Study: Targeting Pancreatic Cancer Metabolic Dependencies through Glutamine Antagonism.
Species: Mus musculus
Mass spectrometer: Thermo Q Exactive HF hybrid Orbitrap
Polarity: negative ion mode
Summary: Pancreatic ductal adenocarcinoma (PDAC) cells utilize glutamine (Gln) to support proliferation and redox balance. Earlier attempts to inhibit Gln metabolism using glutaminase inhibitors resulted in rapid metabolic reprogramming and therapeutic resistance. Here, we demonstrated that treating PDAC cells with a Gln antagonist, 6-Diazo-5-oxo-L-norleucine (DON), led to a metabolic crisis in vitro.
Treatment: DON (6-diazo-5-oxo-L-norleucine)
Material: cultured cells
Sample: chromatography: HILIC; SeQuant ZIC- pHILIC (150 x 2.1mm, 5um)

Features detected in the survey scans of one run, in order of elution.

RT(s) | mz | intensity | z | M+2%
656 | 192.9873 | 2.8e4 | - | -
658 | 170.9643 | 1.3e5 | - | -
658 | 171.0447 | 8.7e4 | - | -
658 | 122.0246 | 8.4e4 | - | -
658 | 122.0009 | 6.5e4 | - | -
658 | 93.0444 | 6.0e4 | - | -
658 | 195.8098 | 5.2e4 | - | -
658 | 215.0549 | 2.9e4 | - | -
658 | 245.0940 | 2.9e4 | - | -
658 | 255.1584 | 2.7e4 | - | -
660 | 387.1637 | 1.3e5 | - | -
660 | 154.0271 | 1.2e5 | - | -
660 | 122.0254 | 8.3e4 | - | -
660 | 122.0033 | 6.1e4 | - | -
660 | 78.1077 | 5.7e4 | - | -
660 | 122.0475 | 5.6e4 | - | -
660 | 116.0341 | 4.9e4 | - | -
660 | 488.0987 | 4.2e4 | - | -
660 | 176.0085 | 3.7e4 | - | -
660 | 161.0440 | 3.5e4 | - | -
660 | 420.1751 | 3.2e4 | - | -
660 | 132.8948 | 2.7e4 | - | -
660 | 111.0185 | 2.7e4 | - | -
661 | 88.0539 | 7.3e4 | - | -
661 | 162.0757 | 7.0e4 | - | -
661 | 77.0273 | 5.1e4 | - | -
661 | 496.1587 | 4.8e4 | - | -
661 | 72.0079 | 4.4e4 | - | -
661 | 89.0414 | 4.1e4 | - | -
661 | 375.1522 | 3.7e4 | - | -
661 | 116.0707 | 3.3e4 | - | -
661 | 122.0490 | 3.3e4 | - | -
661 | 269.2478 | 2.9e4 | - | -
662 | 298.1135 | 1.4e5 | 1 | -
662 | 118.0734 | 1.2e5 | - | -
662 | 154.0965 | 9.2e4 | - | -
662 | 540.0518 | 8.8e4 | 1 | -
662 | 100.0552 | 7.1e4 | - | -
662 | 188.0197 | 3.8e4 | - | -
664 | 163.1106 | 1.8e5 | - | -
664 | 122.0232 | 7.7e4 | - | -
664 | 271.1016 | 5.6e4 | - | -
664 | 122.0455 | 5.1e4 | - | -
664 | 221.0310 | 4.7e4 | - | -
664 | 283.1126 | 4.0e4 | - | -
664 | 309.1081 | 3.8e4 | - | -
664 | 117.0183 | 3.4e4 | - | -
664 | 167.0567 | 3.3e4 | - | -
664 | 181.0282 | 3.2e4 | - | -
664 | 166.0154 | 2.8e4 | - | -
664 | 259.0902 | 2.7e4 | - | -
665 | 89.0419 | 6.4e4 | - | -
665 | 662.0997 | 6.3e4 | - | -
665 | 316.1238 | 3.3e4 | - | -
667 | 341.1488 | 2.6e4 | - | -
669 | 157.1221 | 4.5e4 | - | -
670 | 286.9109 | 5.6e4 | - | -
670 | 123.9256 | 3.2e4 | - | -
670 | 292.0155 | 2.7e4 | - | -
671 | 210.9308 | 1.6e5 | - | -
671 | 382.5491 | 1.1e5 | 2 | -
671 | 155.0649 | 6.0e4 | - | -
671 | 185.0545 | 4.5e4 | - | -
671 | 766.1051 | 4.0e4 | 1 | -
671 | 248.0225 | 3.6e4 | - | -
672 | 185.0809 | 3.1e4 | - | -
674 | 94.9627 | 9.3e4 | - | -
674 | 88.0244 | 8.7e4 | - | -
674 | 96.9760 | 6.8e4 | - | -
674 | 166.0144 | 3.8e4 | - | -
674 | 91.0053 | 3.7e4 | - | -
674 | 123.8758 | 3.1e4 | - | -
675 | 126.9037 | 1.2e5 | - | -
675 | 232.9238 | 8.3e4 | - | -
675 | 127.9828 | 4.3e4 | - | -
675 | 114.9002 | 2.7e4 | - | -
676 | 202.0824 | 6.6e4 | - | -
676 | 293.0091 | 3.0e4 | - | -
677 | 131.0449 | 1.7e5 | - | -
677 | 179.0551 | 1.0e5 | - | -
677 | 101.0230 | 7.0e4 | - | -
677 | 221.7995 | 5.8e4 | - | -
677 | 143.0342 | 4.6e4 | - | -
677 | 283.0288 | 3.4e4 | - | -
679 | 122.0202 | 5.9e4 | - | -
679 | 175.0604 | 4.7e4 | - | -
679 | 293.0181 | 4.3e4 | - | -
679 | 173.9565 | 3.7e4 | - | -
679 | 121.9977 | 3.6e4 | - | -
679 | 170.0202 | 3.2e4 | - | -
680 | 139.0058 | 1.1e5 | - | -
680 | 231.0435 | 9.5e4 | 1 | -
680 | 179.0555 | 9.3e4 | - | -
680 | 361.0059 | 8.1e4 | - | -
680 | 85.0282 | 7.5e4 | - | -
680 | 175.0599 | 4.0e4 | - | -
681 | 143.0337 | 4.6e4 | - | -
681 | 123.9259 | 3.0e4 | - | -
683 | 248.9816 | 4.1e4 | - | -
683 | 215.0659 | 3.9e4 | - | -
683 | 131.0341 | 2.7e4 | - | -
684 | 305.9811 | 1.7e5 | - | -
684 | 127.8959 | 9.6e4 | - | -
684 | 78.0825 | 5.5e4 | - | -
684 | 78.0940 | 5.4e4 | - | -
684 | 288.0746 | 5.0e4 | - | -
684 | 281.9766 | 3.8e4 | - | -
684 | 95.9746 | 3.6e4 | - | -
685 | 121.0038 | 1.7e5 | 1 | -
685 | 257.0769 | 1.4e5 | 1 | -
685 | 94.9622 | 9.6e4 | - | -
685 | 122.0219 | 9.3e4 | - | -
685 | 325.1239 | 4.6e4 | - | -
685 | 91.0048 | 3.8e4 | - | -
685 | 224.8026 | 2.9e4 | - | -
685 | 600.1001 | 2.6e4 | - | -
687 | 114.0547 | 8.2e4 | - | -
687 | 121.9990 | 7.0e4 | - | -
687 | 78.1047 | 6.4e4 | - | -
687 | 78.0824 | 6.3e4 | - | -
687 | 157.0497 | 4.6e4 | - | -
687 | 107.9327 | 4.2e4 | - | -
687 | 168.0492 | 4.0e4 | - | -
687 | 93.0175 | 3.5e4 | - | -
687 | 344.0313 | 3.5e4 | - | -
687 | 578.1184 | 3.1e4 | - | -
688 | 94.9962 | 9.6e4 | - | -
688 | 167.0427 | 7.3e4 | - | -
688 | 323.0270 | 7.1e4 | - | -
688 | 78.0810 | 6.7e4 | - | -
688 | 78.0927 | 6.5e4 | - | -
688 | 350.0391 | 6.0e4 | - | -
688 | 488.0773 | 5.1e4 | - | -
688 | 122.0187 | 4.9e4 | - | -
688 | 112.9843 | 4.8e4 | - | -
688 | 632.2016 | 4.6e4 | - | -
688 | 307.1756 | 4.5e4 | - | -
688 | 657.1217 | 4.2e4 | - | -
688 | 84.0078 | 4.0e4 | - | -
688 | 78.1007 | 2.9e4 | - | -
688 | 76.9809 | 2.6e4 | - | -
689 | 635.1398 | 1.2e5 | 1 | -
689 | 122.0198 | 1.0e5 | - | -
689 | 124.0308 | 8.3e4 | - | -
689 | 126.0016 | 7.2e4 | - | -
689 | 146.0637 | 6.9e4 | - | -
689 | 78.1050 | 6.8e4 | - | -
689 | 130.0863 | 5.1e4 | - | -
689 | 173.0444 | 5.1e4 | - | -
689 | 374.0683 | 3.3e4 | - | -
689 | 377.0009 | 3.3e4 | - | -
691 | 288.0651 | 1.5e5 | - | -
691 | 254.0772 | 8.1e4 | - | -
691 | 613.1579 | 7.7e4 | 1 | -
691 | 121.9975 | 7.7e4 | - | -
691 | 79.9561 | 7.0e4 | - | -
691 | 78.0927 | 5.6e4 | - | -
691 | 306.9800 | 5.5e4 | - | -
691 | 143.0445 | 3.5e4 | - | -
692 | 121.0525 | 1.3e5 | - | -
692 | 121.0047 | 1.2e5 | 1 | -
692 | 152.5335 | 1.2e5 | - | -
692 | 78.0815 | 7.3e4 | - | -
692 | 122.0430 | 6.8e4 | - | -
692 | 145.0297 | 6.4e4 | - | -
692 | 210.0877 | 3.1e4 | - | -
692 | 446.0891 | 3.0e4 | - | -
692 | 199.1692 | 3.0e4 | - | -
692 | 179.0450 | 3.0e4 | - | -
692 | 177.0329 | 2.9e4 | - | -
692 | 228.0982 | 2.8e4 | - | -
692 | 220.1778 | 2.7e4 | - | -
693 | 453.0714 | 1.7e5 | 1 | -
693 | 78.1036 | 8.4e4 | - | -
693 | 78.0809 | 8.0e4 | - | -
693 | 145.0924 | 6.6e4 | - | -
693 | 122.0400 | 5.6e4 | - | -
693 | 157.1222 | 5.3e4 | - | -
693 | 292.0582 | 4.3e4 | - | -
693 | 137.1032 | 3.8e4 | - | -
693 | 299.0241 | 3.7e4 | - | -
695 | 164.9786 | 1.0e5 | - | -
695 | 94.9962 | 1.0e5 | - | -
695 | 89.0414 | 7.3e4 | - | -
695 | 302.0988 | 4.0e4 | - | -
695 | 578.0856 | 3.9e4 | - | -
695 | 116.0703 | 3.8e4 | - | -
695 | 122.0360 | 3.4e4 | - | -
695 | 122.0265 | 3.3e4 | - | -
695 | 122.0156 | 2.8e4 | - | -
695 | 160.0061 | 2.7e4 | - | -
695 | 125.0036 | 2.6e4 | - | -
696 | 475.0532 | 4.8e4 | - | -
696 | 122.0132 | 2.9e4 | - | -
696 | 430.9327 | 2.8e4 | - | -
697 | 122.0323 | 6.8e4 | - | -
697 | 208.9336 | 4.8e4 | - | -
697 | 111.0073 | 4.6e4 | - | -
697 | 430.9277 | 4.2e4 | - | -
697 | 116.0338 | 3.5e4 | - | -
